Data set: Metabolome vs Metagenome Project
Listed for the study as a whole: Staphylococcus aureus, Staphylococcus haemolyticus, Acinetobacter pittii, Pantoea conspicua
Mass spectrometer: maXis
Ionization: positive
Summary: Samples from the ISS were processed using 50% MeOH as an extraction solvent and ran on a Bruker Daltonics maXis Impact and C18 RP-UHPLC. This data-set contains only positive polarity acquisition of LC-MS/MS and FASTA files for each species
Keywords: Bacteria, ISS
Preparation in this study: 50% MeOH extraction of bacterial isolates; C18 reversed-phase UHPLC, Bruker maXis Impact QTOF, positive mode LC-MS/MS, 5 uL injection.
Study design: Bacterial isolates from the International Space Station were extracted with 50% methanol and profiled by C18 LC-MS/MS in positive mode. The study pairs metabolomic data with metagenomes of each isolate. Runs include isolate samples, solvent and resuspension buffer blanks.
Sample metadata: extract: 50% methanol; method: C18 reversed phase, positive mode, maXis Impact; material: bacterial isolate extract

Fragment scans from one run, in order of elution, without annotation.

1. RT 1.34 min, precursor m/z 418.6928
377.2167 41
268.1392 38
242.1313 45
223.0985 38
217.1358 67
217.0853 41
206.0901 40
195.1136 44
189.0877 47
187.0762 41
175.1209 51
173.0379 40
171.0768 72
159.0744 38
155.1205 86
155.0817 46
154.0517 41
141.1015 65
129.1015 100
120.0803 77
116.0718 49
115.0868 58
112.0852 41
110.0962 52
110.0701 39
102.0536 40
86.0947 45
84.0811 80

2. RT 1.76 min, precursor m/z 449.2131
449.2124 76
405.2216 100
388.1973 32
283.1379 36
258.1552 53
256.1387 45
249.1215 49
242.0980 35
226.1209 49
199.1110 43
198.0852 43
185.0919 39
180.0794 38
175.1149 32
171.0801 36
166.0889 49
157.0980 36
155.0824 32
141.1011 92
136.0765 73
130.0644 59
129.1022 64
120.0788 64
115.0854 46
110.0696 83
102.0540 40
86.0958 43
84.0779 36

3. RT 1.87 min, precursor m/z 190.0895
176.1243 43
175.1232 43
171.0745 50
165.0315 43
162.0543 45
153.0574 46
153.0217 74
151.1231 49
150.1158 63
149.1066 93
146.0628 55
145.0720 50
141.9544 43
140.0506 41
140.0031 43
133.0679 42
132.0457 56
128.0739 57
124.9960 89
118.9217 51
115.0540 71
109.0760 100
103.9284 73
102.0407 50
97.9688 55
97.0716 46
91.0432 43
84.9611 46

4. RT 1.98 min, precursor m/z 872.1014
646.0175 3
645.0121 18
644.0096 100
251.0829 20

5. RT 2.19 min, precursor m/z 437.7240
401.1755 32
400.2303 64
329.1515 40
313.1966 34
265.0845 34
244.1283 57
233.1289 81
226.1193 81
213.1219 65
213.0902 38
197.1277 42
189.0884 32
187.1073 71
183.1103 31
175.1188 31
169.1350 66
169.0971 45
156.0777 50
155.0809 89
143.1207 37
143.0806 32
136.0761 100
129.1018 100
127.0871 73
120.0814 93
116.0694 35
110.0706 77
86.0948 49

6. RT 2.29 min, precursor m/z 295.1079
212.1418 4
211.1116 4
194.0826 3
181.0942 4
177.0981 4
175.1144 3
167.1156 3
165.0555 5
162.0370 49
158.0882 3
143.0762 3
142.0806 3
137.0612 8
136.0592 100
135.0894 3
132.0752 4
131.0113 4
130.0821 3
129.0991 4
120.0781 7
119.0638 4
119.0326 16
116.0680 7
112.0854 3
110.0671 8
86.0925 4
84.0774 4
83.0605 3

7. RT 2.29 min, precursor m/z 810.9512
809.3618 3
609.2133 6
608.2134 14
456.1951 5
423.1482 5
422.1359 4
421.1346 14
406.1427 3
405.1400 11
391.1631 3
236.0704 7
218.0616 29
204.0823 13
200.0518 8
189.0897 10
188.0879 100
186.0716 6
171.0818 7
170.0779 75
168.0615 21
146.0770 7
144.0604 3
139.0541 4
138.0517 44
128.0672 25
126.0517 20
110.0582 4
96.0428 4

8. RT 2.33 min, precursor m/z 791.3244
791.3217 100
677.2658 16
676.2637 57
659.2606 15
658.2557 25
632.2799 45
615.2673 19
614.2664 30
600.2726 17
596.2626 16
556.2834 19
545.2319 25
527.2239 32
501.2457 24
484.2343 15
483.2355 26
465.2273 15
444.1852 19
426.1809 16
400.2009 18
382.1931 16
364.1827 15
343.1473 22
338.1693 22
316.1168 14
299.1569 29
188.0921 16
129.0959 56

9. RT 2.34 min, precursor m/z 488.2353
488.2339 22
357.1982 22
342.1689 32
341.1667 75
245.1186 46
244.1193 100
241.1198 19
226.1109 24
217.1233 41
217.0735 17
203.0584 25
201.1008 20
197.1195 25
195.0683 15
186.1171 16
183.1420 20
181.0904 16
175.0658 20
171.0690 30
157.0543 27
156.0701 16
147.0701 56
130.0443 19
129.0961 38
120.0755 56
115.0812 23
102.0513 19
86.0930 16

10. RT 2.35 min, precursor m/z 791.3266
791.3276 100
677.2687 18
676.2659 62
658.2622 32
633.2838 17
632.2828 39
614.2715 39
600.2720 28
596.2653 26
556.2818 30
545.2341 33
527.2249 35
501.2447 16
483.2338 35
444.1898 25
426.1816 21
400.2029 24
382.1925 21
382.1555 22
343.1477 24
338.1668 20
316.1202 16
299.1572 31
212.1300 18
171.0697 23
143.0746 17
129.0963 72
84.0756 24

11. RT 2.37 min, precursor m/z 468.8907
345.1267 7
244.0828 8
240.1237 24
229.1513 7
226.1079 7
217.0715 19
215.0956 8
213.0821 12
203.0962 7
195.1057 12
189.0787 9
187.1011 9
181.0865 8
181.0549 8
171.1408 12
171.0705 12
156.0697 8
155.0747 20
147.1058 8
130.0813 11
129.0966 100
129.0604 7
127.0820 15
110.0666 9
102.0504 10
86.0912 9
84.0780 14
84.0398 10

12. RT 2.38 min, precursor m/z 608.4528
421.1251 5
405.1317 6
236.0669 7
218.0563 25
204.0787 11
201.0498 5
200.0474 15
189.0855 15
188.0840 92
186.0689 6
182.0359 7
171.0756 10
170.0743 99
168.0583 13
155.0739 5
146.0745 18
144.0596 9
139.0525 9
138.0493 100
129.0951 5
129.0681 5
128.0646 52
127.0807 7
126.0497 30
111.0389 8
110.0568 7
100.0698 5
96.0402 8

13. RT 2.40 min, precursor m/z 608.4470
421.1216 6
387.1195 6
258.0927 5
236.0633 8
218.0547 26
204.0766 10
200.0466 16
189.0826 13
188.0820 89
186.0666 10
181.0875 6
171.0734 16
170.0727 96
168.0572 20
155.0743 12
146.0731 17
144.0600 6
139.0500 9
138.0472 100
136.0678 7
129.0943 9
128.0640 40
127.0787 6
126.0487 29
115.0803 6
110.0553 6
102.0487 6
96.0385 6

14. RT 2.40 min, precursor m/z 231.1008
188.0609 5
182.0894 9
181.0880 51
169.0788 5
168.0714 29
167.0640 9
159.0917 13
158.0879 100
157.0799 13
156.0726 14
155.0641 4
154.0557 19
153.0961 5
144.0715 16
143.0656 73
142.0571 6
130.0579 26
126.0689 5
125.0637 21
120.0723 4
118.0586 6
116.0498 6
115.0471 4
113.0288 4
107.0392 4
105.0633 5
103.0487 11
98.0545 5

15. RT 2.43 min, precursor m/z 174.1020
167.0602 7
157.9635 9
153.0184 9
151.0306 8
147.0627 8
145.9559 8
142.0059 10
141.0434 7
141.0056 9
139.9430 7
134.0498 8
132.0960 7
128.0474 12
115.9930 11
110.9535 8
110.0924 13
109.9819 7
109.0001 9
106.9880 9
102.0458 7
99.0261 12
97.0597 7
88.0115 9
86.0910 100
86.0587 7
79.9756 8
78.9902 8
70.9228 8

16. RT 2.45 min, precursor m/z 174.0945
161.0874 5
158.0091 5
157.8866 4
156.9613 4
144.0561 5
141.9974 4
140.0922 4
138.9477 4
136.0212 5
134.0693 4
132.0851 10
131.9623 5
130.0511 12
129.0410 4
128.0911 10
124.9983 6
116.9770 4
113.9550 4
111.9518 4
104.1323 4
100.0253 4
87.0872 6
87.0425 4
86.0869 100
73.0176 4
72.9276 6
57.0307 4
56.9302 6

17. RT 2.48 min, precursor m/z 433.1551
433.1545 52
287.1095 10
286.1084 100
269.0847 12
268.1001 18
261.0864 12
251.0781 10
240.1083 8
227.0679 10
226.0855 9
209.0617 29
181.0706 20
171.0517 11
166.0619 18
154.0363 9
143.0963 7
140.0596 7
136.0555 8
129.0833 11
129.0475 12
127.0686 8
120.0626 26
116.0541 14
115.0688 14
112.0702 15
110.0547 8
86.0828 8
84.0319 7

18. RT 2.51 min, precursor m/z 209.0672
131.0324 2
121.0697 15
120.0667 100
119.0572 2
118.0482 2
104.0453 5
103.0414 39
93.0577 3
91.0413 3

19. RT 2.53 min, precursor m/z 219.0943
219.0912 3
174.0756 3
157.0727 2
147.0911 2
146.0832 17
144.0679 3
131.0609 3
131.0359 6
130.0554 3
129.0585 6
128.0481 13
121.0732 10
120.0702 100
118.0544 7
117.0480 3
113.0247 22
105.0599 7
104.0488 4
103.0446 33
102.0402 2
93.0636 3
91.0469 12

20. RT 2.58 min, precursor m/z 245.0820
229.0655 10
228.0755 8
227.0730 100
209.0635 14
199.0791 23
192.0396 9
184.0698 25
177.0349 5
167.0426 13
166.0602 19
156.0766 5
151.0755 6
149.0338 7
143.0185 7
139.0489 22
124.0239 8
123.0194 30
120.0725 12
115.0487 8
113.0347 6
105.0635 18
103.0470 6
100.0167 5
97.0343 20
97.0050 13
91.0475 7
86.0922 5
84.0744 5

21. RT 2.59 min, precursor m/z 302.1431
239.0700 27
233.1146 26
226.1074 13
211.0769 42
197.1171 26
195.0441 22
185.0625 20
184.0780 22
177.0345 40
169.1240 22
169.0671 100
159.0829 13
159.0236 36
156.0661 18
147.0680 16
146.0521 14
141.0939 14
141.0128 23
136.0674 56
130.0805 13
130.0425 28
129.0937 16
120.0736 24
115.0831 18
110.0655 28
95.0419 15
86.0902 18
84.0761 33

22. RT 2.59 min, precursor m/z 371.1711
270.0922 34
254.1134 34
245.1078 35
243.1211 44
225.1564 36
212.0919 40
210.1101 37
210.0844 39
209.0845 46
201.1076 39
197.1161 63
196.0858 47
195.1047 38
166.0539 47
163.0766 34
162.0830 50
147.1018 60
136.0670 75
130.0624 40
129.0961 98
129.0578 67
120.0738 93
115.0799 35
113.0637 40
110.0649 100
91.0494 38
86.0910 88
84.0385 46

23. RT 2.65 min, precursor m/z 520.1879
520.1884 9
339.1439 23
310.0879 13
294.0658 8
293.0650 56
292.0804 79
261.0796 14
247.0665 40
242.1112 13
238.0788 9
226.0805 12
211.1094 29
209.0577 10
208.0718 14
184.1219 16
183.1192 100
182.0514 35
181.0668 9
171.0469 19
165.0270 12
155.0559 10
136.0525 22
129.0808 21
127.0650 11
120.0609 9
115.0675 10
86.0811 11
84.0309 10

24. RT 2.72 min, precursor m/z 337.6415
261.0946 12
245.1068 9
244.1021 100
234.1049 13
233.1031 62
227.0777 28
226.0910 8
198.1006 6
197.1054 5
171.0953 10
169.0812 5
156.0570 5
148.0639 11
147.0602 88
144.1052 6
143.1025 66
137.0637 8
136.0613 55
130.0359 63
129.0878 5
120.0668 8
119.0355 5
115.0737 7
110.0581 16
101.0603 7
91.0444 5
84.0720 9
84.0357 10

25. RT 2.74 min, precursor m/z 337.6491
331.0841 18
313.0785 19
303.0938 13
267.0768 13
245.1116 11
244.1068 97
234.1100 18
233.1088 78
227.0842 19
226.0990 10
209.0723 13
201.1059 14
198.1068 10
169.1151 10
147.0629 100
143.1049 86
141.0899 14
137.0640 10
136.0642 60
130.0379 82
129.0894 23
120.0700 43
116.0592 13
110.0640 26
107.0385 10
91.0451 14
84.0734 30
84.0346 12

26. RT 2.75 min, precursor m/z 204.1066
200.0714 3
187.1179 3
168.0698 3
158.0444 3
152.0487 4
149.0594 3
148.0488 14
144.0182 3
138.0332 4
137.0797 3
137.0508 10
137.0351 5
136.0504 100
133.0884 3
133.0654 3
121.0372 4
120.0674 5
120.0020 3
119.0237 46
115.0463 3
114.0246 3
109.0377 3
108.0365 3
98.0527 3
95.0409 3
94.0316 11
92.0172 3
91.0488 4

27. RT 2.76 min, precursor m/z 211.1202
211.1193 37
194.0946 5
185.0484 3
184.1311 3
183.1279 21
167.0420 3
166.1037 4
165.0600 2
155.1362 11
155.0600 15
154.0562 100
153.0482 22
140.0321 2
139.1138 5
138.1118 38
137.0544 9
127.0704 3
126.0640 5
126.0271 2
125.0560 4
114.0779 14
113.0564 2
112.0125 6
110.0472 7
109.0753 4
98.0481 28
96.0316 3
86.0858 14

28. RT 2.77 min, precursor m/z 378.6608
364.1325 9
336.1300 9
263.1078 44
252.1385 10
251.1198 23
244.1012 7
235.0926 15
234.0957 16
226.0925 14
224.1486 17
223.1290 11
223.0796 6
221.1133 8
211.1171 7
209.0680 17
190.1118 6
184.0860 10
178.1132 13
176.0974 18
166.0414 26
139.0701 9
136.0618 6
130.0910 6
129.0864 55
120.0667 20
110.0581 100
86.0850 6
84.0703 22

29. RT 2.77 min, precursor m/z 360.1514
360.1478 16
264.1136 11
263.1070 100
247.0812 54
245.0976 10
226.0930 10
217.1086 57
211.1214 10
201.0994 17
183.1277 12
180.0910 13
175.0989 10
166.0696 10
157.0952 12
156.0612 12
155.0646 14
144.0631 13
143.1016 11
129.0882 26
126.0384 16
121.0699 11
120.0665 86
116.0566 63
115.0728 12
110.0581 29
103.0419 12
102.0405 20
86.0836 12

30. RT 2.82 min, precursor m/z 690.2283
690.2273 20
688.2460 13
560.1399 17
445.1279 40
375.1321 13
357.1237 18
344.0963 20
316.1045 59
312.1093 12
298.0955 18
294.1040 15
246.1097 21
245.0798 16
244.0961 14
244.0595 13
229.0851 41
226.0872 15
226.0491 12
217.0509 100
201.0950 12
199.0430 12
189.0594 28
187.0806 27
171.0513 28
155.0605 20
129.0840 25
127.0673 12
120.0631 13

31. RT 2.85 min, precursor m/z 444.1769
399.1516 26
355.1518 13
340.0896 13
258.1115 24
240.1016 43
233.0945 22
229.0707 93
217.1083 25
211.1152 15
209.0631 18
202.0832 15
201.0798 81
199.0819 14
195.0878 19
183.1259 16
181.0736 17
169.1117 21
153.0828 48
143.0990 15
141.0827 13
136.0586 14
133.0429 76
129.0852 100
120.0642 25
115.0702 15
110.0560 21
86.0843 15
84.0695 32

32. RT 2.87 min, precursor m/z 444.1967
399.1694 23
343.1657 41
258.1210 26
251.1122 21
246.1248 34
234.1096 21
233.1054 100
230.0933 29
229.0819 50
212.0830 38
211.1253 20
201.0891 71
187.0919 26
184.0905 22
183.1322 21
171.0598 34
169.1196 40
167.0690 26
153.0890 61
141.0903 30
136.0648 21
133.0484 60
129.0900 95
120.0690 51
115.0766 27
110.0612 26
86.0883 29
84.0732 46

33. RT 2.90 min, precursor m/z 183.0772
183.0773 100
181.0624 1
170.0494 1
169.0577 3
168.0544 17
167.0489 6
166.0568 2
157.0635 1
156.0672 3
155.0635 2
154.0525 5
143.0573 1
142.0534 9
141.0460 2
140.0380 5
139.0423 1
132.0661 1
130.0529 1
129.0591 2
128.0519 2
116.0468 4
115.0446 40
114.8972 1
97.9589 1

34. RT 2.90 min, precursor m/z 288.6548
253.1109 20
236.0949 17
235.1002 32
229.0954 13
229.0607 13
225.0852 11
216.0873 13
210.0878 14
183.1391 19
179.0450 11
176.0994 11
176.0595 11
156.0644 84
148.0717 14
145.0342 12
132.0706 16
130.0556 21
129.0916 32
129.0361 11
121.0766 12
120.0731 13
112.1012 16
111.0660 17
110.0615 100
107.0374 13
102.0813 12
95.0376 11
84.0727 19

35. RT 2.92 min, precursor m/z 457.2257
344.1353 13
328.1941 14
308.1347 6
280.1409 13
247.0901 16
232.1550 5
231.1507 24
228.0858 5
227.0839 15
211.1263 7
210.0766 8
209.0749 74
205.0824 7
200.0937 7
199.0916 45
197.1123 21
188.0551 19
183.1330 5
182.0855 12
181.0825 100
170.1219 6
169.1198 51
159.0775 7
132.0901 5
129.0916 5
102.0450 8
86.0886 6
84.0364 6

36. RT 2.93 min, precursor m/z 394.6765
372.2145 23
371.2088 55
287.1273 21
286.1259 85
269.1026 41
253.1107 21
241.1069 100
232.1178 21
211.1272 92
199.0880 34
197.1107 30
183.1363 25
181.0801 23
172.0656 21
157.0972 34
156.0639 48
141.0555 32
139.0745 26
136.0637 44
132.0906 29
129.0918 46
120.0706 70
115.0772 24
112.0773 26
110.0610 37
102.0450 36
86.0875 26
84.0364 35

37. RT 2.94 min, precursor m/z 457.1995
357.1624 5
344.1126 14
328.1761 13
308.1168 7
280.1249 11
247.0772 24
231.1372 30
227.0712 14
226.0867 8
211.1144 10
210.0665 7
209.0627 77
205.0682 6
199.0800 50
198.0978 5
197.1009 23
188.0446 23
183.1228 5
182.0752 14
181.0719 100
170.1134 7
169.1093 61
159.0682 6
132.0828 6
129.0836 7
110.0550 7
102.0398 8
86.0836 8

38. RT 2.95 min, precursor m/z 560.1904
560.1911 8
393.1283 2
392.1247 8
316.1199 8
298.1115 5
246.0823 13
245.0791 100
217.1016 9
183.1235 3
171.0523 2
170.0773 3
169.0735 32
141.0825 26
129.0832 3
120.0633 17

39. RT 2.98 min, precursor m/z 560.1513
560.1523 9
514.2196 4
392.0963 8
316.0987 6
298.0896 4
286.0796 3
246.0644 13
245.0617 100
244.0774 3
226.0709 3
217.0864 9
215.0924 4
211.0999 4
201.0812 4
189.0472 4
183.1099 6
171.0404 5
170.0639 5
169.0612 37
155.0484 4
148.0305 3
143.0508 3
141.0723 28
136.0466 3
129.0737 9
127.0569 3
120.0552 15
115.0616 3

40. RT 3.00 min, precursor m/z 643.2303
643.2298 85
545.1846 14
544.1830 33
478.1993 18
468.2207 11
397.1609 43
380.1575 11
379.1539 45
369.1711 13
334.0910 9
310.1477 27
299.1165 9
298.1136 48
280.1068 31
212.1019 10
211.0997 40
201.0823 11
198.0891 21
197.0876 100
189.0481 14
187.0683 25
183.1113 70
171.0407 11
169.0986 46
159.0795 26
148.0293 12
129.0754 15
86.0772 9

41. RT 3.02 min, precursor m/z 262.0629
262.0632 100
245.0361 2
244.0550 3
236.0594 2
235.0560 8
234.0731 2
220.0667 4
219.0630 17
218.0519 12
217.0478 59
216.0394 4
207.0652 2
191.0444 1
190.0413 2
130.0467 1

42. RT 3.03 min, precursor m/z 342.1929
294.1378 3
285.0873 3
270.1106 3
262.1174 3
243.1144 3
230.1303 11
229.1249 100
215.1100 5
211.1112 4
198.1075 3
197.0999 5
183.1239 13
181.1080 4
181.0753 6
179.0545 4
169.0726 4
156.1041 3
156.0808 3
143.0981 3
132.0850 6
129.0857 8
128.0551 3
121.0672 3
120.0654 5
110.0564 7
105.0562 4
98.0478 5
86.0835 9

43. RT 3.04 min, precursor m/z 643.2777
643.2753 66
544.2239 35
397.1889 36
379.1857 31
326.1287 43
298.1360 43
244.0970 43
226.0892 37
211.1167 49
201.0970 53
197.1027 90
189.0611 62
187.0835 49
185.1399 35
183.1250 100
171.0534 69
169.1118 57
155.0608 56
148.0408 31
147.0585 34
143.0998 33
143.0628 41
129.0852 85
127.0695 39
120.0653 38
115.0707 53
110.0565 39
86.0857 37

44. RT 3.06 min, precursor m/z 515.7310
269.1392 64
263.1165 40
245.1086 51
244.1097 66
229.1009 42
226.1009 38
212.1209 40
211.0923 36
209.0747 65
201.1073 57
199.0901 48
197.1113 36
187.1288 42
183.0967 40
181.0827 67
171.1005 57
169.1224 51
155.0694 79
139.0762 34
136.0640 58
133.0491 70
129.0913 100
127.0767 82
120.0708 99
115.0762 63
110.0618 46
86.0887 97
84.0739 39

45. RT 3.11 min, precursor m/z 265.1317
263.0788 10
234.0748 6
222.0893 8
221.1088 5
221.0794 10
220.0774 10
219.0654 7
218.0617 12
217.0557 6
208.0776 5
197.1441 5
179.1012 6
166.0713 16
165.0581 5
146.0490 6
144.0692 8
138.0554 7
134.0649 5
130.0533 11
121.0699 9
120.0700 100
113.1031 5
110.0626 8
107.0406 11
103.0444 20
86.0898 7
85.0252 5
76.0913 5

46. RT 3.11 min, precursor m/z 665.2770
656.2749 17
556.2667 14
555.2640 100
458.2213 27
409.2083 13
312.1598 12
308.1695 35
283.1174 14
265.1060 12
248.1025 23
244.1086 13
230.0936 19
213.1042 20
212.0840 24
211.1266 40
194.0754 14
189.0700 13
185.0760 18
184.0926 23
183.1339 49
171.0617 16
157.0835 15
155.0683 20
140.0588 16
129.0913 18
120.0705 17
115.0773 16
86.0883 14

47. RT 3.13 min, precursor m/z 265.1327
263.0747 8
262.0795 6
255.0866 7
221.1129 7
203.1408 9
202.0343 9
194.1061 6
182.0652 22
181.0607 100
179.0954 6
178.0674 6
175.0717 9
166.0738 6
165.0563 10
158.0463 6
154.0534 22
153.0535 9
150.0204 6
147.0736 6
144.0681 9
142.0694 6
136.0732 7
135.0429 8
130.0523 10
120.0701 56
110.0653 10
103.0483 7
84.0723 6

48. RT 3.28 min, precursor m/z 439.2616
327.1875 10
326.1856 66
230.1423 11
229.1402 100
211.1302 12
195.0997 4
183.1375 18
126.0461 8
98.0529 9
86.0903 5

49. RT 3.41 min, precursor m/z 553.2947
328.1917 3
327.1875 20
326.1844 100
325.1627 4
230.1420 10
229.1396 88
228.1185 7
226.1382 2
217.1181 3
211.1288 4
201.1277 3
200.1260 32
197.1150 3
195.0990 5
183.1360 4
183.1006 5
169.1212 2
155.1072 5
155.0702 4
141.0919 2
136.0670 4
129.0931 5
126.0450 4
120.0726 4
116.0615 3
115.0787 2
110.0620 3
86.0895 3

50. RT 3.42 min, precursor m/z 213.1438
204.0175 19
202.0042 5
186.0068 12
185.0586 7
183.9915 8
171.9980 10
169.0913 5
167.9980 8
167.0513 6
155.0641 5
154.0623 8
144.0557 6
140.1339 17
140.0389 10
138.1185 13
132.0710 46
131.0585 8
130.0552 100
118.0533 5
117.0477 47
114.0836 9
113.9558 5
113.0254 13
107.0427 6
105.0625 5
103.0483 8
98.0524 5
97.9591 10

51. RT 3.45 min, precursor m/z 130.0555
130.0539 80
128.0379 22
121.0510 9
118.0537 10
117.0477 17
104.0494 20
103.0452 100
102.0359 15
101.0268 8
96.1011 6
89.0372 8
77.0296 7
